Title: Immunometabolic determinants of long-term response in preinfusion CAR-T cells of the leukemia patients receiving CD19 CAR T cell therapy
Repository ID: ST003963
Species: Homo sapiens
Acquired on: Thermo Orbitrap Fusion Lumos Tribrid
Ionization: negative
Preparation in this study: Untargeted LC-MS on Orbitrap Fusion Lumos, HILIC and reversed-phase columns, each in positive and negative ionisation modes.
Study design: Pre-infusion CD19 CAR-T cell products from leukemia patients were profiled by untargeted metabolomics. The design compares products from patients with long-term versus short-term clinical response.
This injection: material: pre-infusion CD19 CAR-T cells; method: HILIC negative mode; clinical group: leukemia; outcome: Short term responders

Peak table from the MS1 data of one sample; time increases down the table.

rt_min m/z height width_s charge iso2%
0.79 323.1895 8.2e6 4 1 -
0.79 293.1788 6.0e6 4 1 4
0.79 337.2053 9.0e5 3 1 -
0.79 473.2825 6.7e5 4 1 6
0.80 85.0043 2.0e6 12 - -
0.81 265.1476 2.3e7 4 1 4
0.81 309.1739 4.2e6 4 1 -
0.81 116.9342 3.1e5 12 - -
0.82 367.2156 4.3e6 4 1 3
0.82 695.3126 1.1e6 4 1 -
0.82 465.3042 7.1e5 3 1 -
0.82 381.2314 4.4e5 3 1 -
0.82 263.1321 3.7e5 4 1 39
0.84 112.9857 7.7e6 2 - -
0.84 353.2002 1.8e6 4 - -
0.84 116.9343 3.5e5 3 - -
0.85 250.1447 9.3e5 4 1 -
0.85 285.9998 7.6e5 77 - -
0.86 411.2422 1.4e6 7 1 4
0.87 233.1545 6.3e5 3 1 -
0.88 100.9461 9.4e5 8 - -
0.88 416.0221 7.7e5 3 - -
0.88 313.0785 5.1e5 3 1 14
0.88 290.9687 4.2e5 53 - -
0.88 194.9061 3.5e5 3 - -
0.89 311.2016 6.3e5 4 - -
0.89 134.8947 5.4e5 5 - -
0.90 146.9084 5.5e5 22 - -
0.90 182.9886 4.2e5 60 - -
0.90 93.0094 3.2e5 12 - -
0.91 287.9941 1.7e7 80 - -
0.91 239.0595 2.5e6 2 - -
0.91 223.0282 2.0e6 3 - -
0.91 224.0279 3.3e5 2 - -
0.92 98.9491 2.6e6 5 - -
0.92 353.2156 9.0e5 6 1 -
0.92 397.2265 8.0e5 7 1 -
0.92 455.2685 7.9e5 5 1 -
0.92 114.9363 7.7e5 25 - -
0.92 325.2022 6.8e5 5 - -
0.92 393.2779 5.8e5 6 - -
0.92 441.2528 4.8e5 5 - -
0.92 354.2035 3.2e5 3 - -
0.93 339.1997 5.3e7 5 1 4
0.93 417.3224 5.6e6 4 1 3
0.93 202.0893 3.4e6 5 - -
0.93 116.9344 4.0e5 6 - -
0.93 260.1285 3.7e5 6 - -
0.93 365.3426 3.2e5 4 - -
0.94 202.4727 7.5e5 6 - -
0.94 201.3520 6.0e5 5 - -
0.94 307.2643 5.7e5 4 - -
0.94 202.8095 5.5e5 5 - -
0.94 331.2639 4.8e5 4 1 -
0.94 309.2799 3.8e5 3 - -
0.94 304.0652 3.7e5 3 - -
0.95 311.1686 2.5e8 3 1 4
0.95 325.1841 1.6e8 5 1 4
0.95 389.2909 6.3e6 4 1 4
0.95 281.2486 5.8e6 4 1 -
0.95 202.0643 4.5e6 5 - -
0.95 202.0612 2.7e6 5 - -
0.95 183.0117 2.5e6 3 1 -
0.95 417.2107 2.5e6 3 1 -
0.95 202.0581 1.5e6 5 - -
0.95 201.6835 1.3e6 5 - -
0.95 305.2487 6.0e5 4 - -
0.95 365.2464 5.7e5 4 - -
0.95 403.1946 5.6e5 3 - -
0.95 178.2922 5.2e5 3 - -
0.95 499.2947 4.8e5 4 1 -
0.95 329.2486 4.7e5 3 - -
0.95 77.7920 4.2e5 3 - -
0.95 197.0276 3.9e5 3 - -
0.95 202.4771 3.8e5 3 - -
0.95 81.2975 3.1e5 4 - -
0.96 297.1529 1.5e8 3 1 4
0.96 283.2642 2.9e6 4 1 -
0.96 202.0930 2.8e6 5 - -
0.96 279.2329 2.6e6 4 1 -
0.96 323.1687 2.5e6 3 1 43
0.96 283.1373 2.1e6 3 1 -
0.96 202.0962 1.8e6 5 - -
0.96 267.2328 1.6e6 4 1 -
0.96 337.1845 1.5e6 3 1 -
0.96 303.2329 1.1e6 4 1 -
0.96 201.9985 1.1e6 5 - -
0.96 202.1023 9.0e5 5 - -
0.96 293.1430 7.9e5 3 - -
0.96 202.1057 7.4e5 5 - -
0.96 269.2485 7.0e5 4 - -
0.96 201.0712 6.4e5 5 - -
0.96 77.7935 4.9e5 3 - -
0.96 89.8136 3.9e5 5 - -
0.96 429.1948 3.3e5 5 - -
0.96 74.2894 3.2e5 2 - -
0.97 309.1531 2.2e6 3 1 83
0.97 202.0995 1.3e6 5 - -
0.97 202.0450 1.3e6 4 - -
0.97 321.1741 3.8e5 3 - -
